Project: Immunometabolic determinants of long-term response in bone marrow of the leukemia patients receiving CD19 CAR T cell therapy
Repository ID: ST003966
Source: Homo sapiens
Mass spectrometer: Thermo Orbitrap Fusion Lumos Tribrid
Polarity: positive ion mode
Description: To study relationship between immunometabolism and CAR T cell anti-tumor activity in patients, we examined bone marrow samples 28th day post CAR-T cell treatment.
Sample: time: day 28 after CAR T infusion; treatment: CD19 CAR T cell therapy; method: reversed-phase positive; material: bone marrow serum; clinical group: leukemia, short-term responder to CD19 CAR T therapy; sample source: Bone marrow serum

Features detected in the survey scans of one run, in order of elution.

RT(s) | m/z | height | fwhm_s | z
671 | 795.5529 | 1.8e6 | 9 | -
671 | 413.2193 | 1.8e6 | 2 | -
671 | 248.0590 | 1.7e6 | 2 | -
671 | 253.1046 | 1.5e6 | 5 | -
671 | 784.5446 | 1.4e6 | 5 | -
671 | 537.1490 | 1.3e6 | 2 | -
671 | 893.8695 | 1.2e6 | 5 | -
671 | 853.1866 | 1.2e6 | 4 | -
671 | 698.2875 | 1.2e6 | 5 | -
671 | 745.8496 | 1.2e6 | 5 | -
671 | 338.1574 | 2.6e6 | 4 | -
671 | 760.5249 | 2.4e6 | 8 | -
671 | 727.7084 | 2.3e6 | 5 | -
671 | 756.7264 | 2.0e6 | 12 | -
671 | 765.7325 | 2.0e6 | 11 | -
671 | 689.4830 | 1.8e6 | 14 | 2
671 | 718.5013 | 1.8e6 | 15 | -
671 | 815.5641 | 1.7e6 | 14 | -
671 | 709.8958 | 1.5e6 | 5 | -
671 | 537.4136 | 1.4e6 | 2 | -
671 | 820.5694 | 1.4e6 | 5 | -
671 | 782.9426 | 1.4e6 | 6 | -
671 | 372.2520 | 1.3e6 | 4 | -
671 | 773.2924 | 1.1e6 | 5 | -
671 | 833.5750 | 8.8e5 | 7 | -
671 | 697.3178 | 8.5e5 | 8 | -
672 | 736.5133 | 2.3e6 | 11 | -
672 | 739.1160 | 1.9e6 | 14 | -
672 | 850.5843 | 1.8e6 | 11 | -
672 | 698.4876 | 1.7e6 | 5 | -
672 | 396.1991 | 1.5e6 | 4 | -
672 | 711.4949 | 1.4e6 | 14 | -
672 | 821.3681 | 1.3e6 | 4 | -
672 | 697.1517 | 1.2e6 | 6 | -
672 | 785.7434 | 1.2e6 | 7 | -
672 | 812.7611 | 1.0e6 | 7 | -
672 | 823.7679 | 1.0e6 | 6 | -
672 | 784.2983 | 9.6e5 | 6 | -
672 | 736.1133 | 9.4e5 | 7 | -
672 | 747.9217 | 2.3e6 | 11 | -
672 | 795.1524 | 2.1e6 | 6 | -
672 | 727.9090 | 1.7e6 | 10 | -
672 | 739.5161 | 1.7e6 | 10 | -
672 | 785.0435 | 1.6e6 | 8 | -
672 | 803.9557 | 1.6e6 | 10 | -
672 | 724.0035 | 1.5e6 | 9 | -
672 | 754.5262 | 1.3e6 | 5 | -
672 | 809.8143 | 1.3e6 | 10 | -
672 | 798.8086 | 1.2e6 | 9 | -
672 | 334.9120 | 1.2e6 | 13 | -
672 | 747.5211 | 1.2e6 | 7 | -
672 | 709.6964 | 1.1e6 | 9 | -
672 | 856.1902 | 1.1e6 | 5 | -
672 | 689.6841 | 1.0e6 | 9 | -
672 | 535.2521 | 1.0e6 | 2 | -
672 | 728.1103 | 9.4e5 | 7 | -
672 | 372.2380 | 8.8e5 | 6 | -
672 | 392.2648 | 8.2e5 | 5 | -
673 | 777.5394 | 3.5e6 | 13 | -
673 | 514.2411 | 3.3e6 | 3 | 1
673 | 721.5027 | 2.5e6 | 14 | -
673 | 765.5300 | 2.5e6 | 9 | -
673 | 786.1457 | 2.3e6 | 11 | -
673 | 710.0969 | 1.9e6 | 3 | -
673 | 799.0578 | 1.6e6 | 8 | -
673 | 763.0277 | 1.6e6 | 12 | -
673 | 447.3465 | 1.3e6 | 2 | -
673 | 773.5421 | 1.3e6 | 5 | -
673 | 763.1942 | 1.3e6 | 11 | -
673 | 882.8068 | 1.1e6 | 3 | -
673 | 882.8635 | 8.3e5 | 4 | -
673 | 757.1278 | 2.5e6 | 6 | -
673 | 718.7030 | 2.3e6 | 8 | -
673 | 112.5196 | 1.7e6 | 11 | -
673 | 745.5180 | 1.7e6 | 14 | 2
673 | 716.1005 | 1.7e6 | 7 | -
673 | 748.1842 | 1.5e6 | 8 | -
673 | 815.3657 | 1.4e6 | 12 | -
673 | 731.3408 | 1.4e6 | 5 | -
673 | 701.0915 | 1.3e6 | 7 | -
673 | 757.5233 | 1.2e6 | 5 | -
673 | 503.2667 | 1.2e6 | 2 | -
673 | 846.3395 | 1.2e6 | 7 | -
673 | 804.1564 | 1.1e6 | 3 | -
673 | 736.7681 | 1.1e6 | 7 | -
674 | 503.4094 | 3.4e6 | 6 | 1
674 | 596.3489 | 3.2e6 | 3 | -
674 | 835.5788 | 2.6e6 | 7 | -
674 | 539.4302 | 2.5e6 | 4 | -
674 | 739.3159 | 2.1e6 | 15 | -
674 | 777.1398 | 2.1e6 | 10 | -
674 | 785.9450 | 2.0e6 | 9 | -
674 | 832.7760 | 1.9e6 | 3 | -
674 | 747.7207 | 1.6e6 | 15 | -
674 | 706.4914 | 1.6e6 | 16 | -
674 | 556.4570 | 1.5e6 | 5 | -
674 | 727.3077 | 1.4e6 | 6 | -
674 | 792.0457 | 1.3e6 | 7 | -
674 | 873.8014 | 1.3e6 | 7 | -
674 | 777.7031 | 1.3e6 | 14 | -
